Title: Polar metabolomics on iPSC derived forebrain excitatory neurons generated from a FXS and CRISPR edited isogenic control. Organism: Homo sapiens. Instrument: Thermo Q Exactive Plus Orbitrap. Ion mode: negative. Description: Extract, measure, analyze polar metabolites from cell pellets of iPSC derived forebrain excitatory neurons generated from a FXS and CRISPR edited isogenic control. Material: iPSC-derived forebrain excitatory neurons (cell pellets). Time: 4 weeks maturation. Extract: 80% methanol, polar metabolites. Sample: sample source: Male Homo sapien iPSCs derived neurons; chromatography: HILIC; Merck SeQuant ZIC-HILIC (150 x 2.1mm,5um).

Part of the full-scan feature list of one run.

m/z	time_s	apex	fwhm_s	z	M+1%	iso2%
116.927	18	4.4e5	35	-	-	-
166.053	21	1.3e6	32	-	-	-
106.040	23	1.3e7	10	-	-	-
107.035	23	6.0e6	15	-	-	-
93.033	27	5.0e5	9	-	-	-
134.046	31	4.1e5	12	-	-	-
106.040	41	1.4e7	10	-	-	-
107.035	41	6.2e6	12	-	-	-
93.033	41	5.2e5	25	1	8	-
166.053	47	1.3e6	16	-	-	-
80.964	47	4.7e5	305	-	-	-
83.024	55	4.5e6	45	-	-	-
107.024	55	8.2e5	153	1	7	-
134.046	55	3.7e5	12	-	-	-
117.020	55	3.2e5	10	-	-	-
91.029	56	2.3e6	87	-	-	-
131.035	56	2.1e6	71	-	-	-
134.035	56	1.5e6	86	-	-	-
82.040	56	1.1e6	99	-	-	-
107.043	65	1.0e6	188	-	-	-
134.046	65	3.5e5	6	-	-	-
147.067	66	8.9e5	26	-	-	-
134.046	76	3.8e5	12	-	-	-
93.033	85	4.9e5	29	-	-	-
166.053	91	1.3e6	41	-	-	-
106.040	95	1.2e7	6	-	-	-
93.033	98	5.2e5	10	-	-	-
166.053	100	1.2e6	25	-	-	-
116.927	104	4.6e5	60	-	-	-
885.551	111	1.4e6	7	1	53	26
838.562	111	1.1e6	9	1	52	30
810.531	111	9.3e5	9	1	49	-
788.547	111	4.5e5	9	1	48	-
812.545	111	4.4e5	10	1	45	16
836.546	111	4.2e5	9	1	60	-
485.283	113	2.8e6	9	1	32	5
883.536	113	3.3e5	10	1	55	-
421.227	113	3.2e5	8	1	25	-
750.546	113	2.9e5	14	1	53	-
311.169	113	4.1e6	9	1	17	5
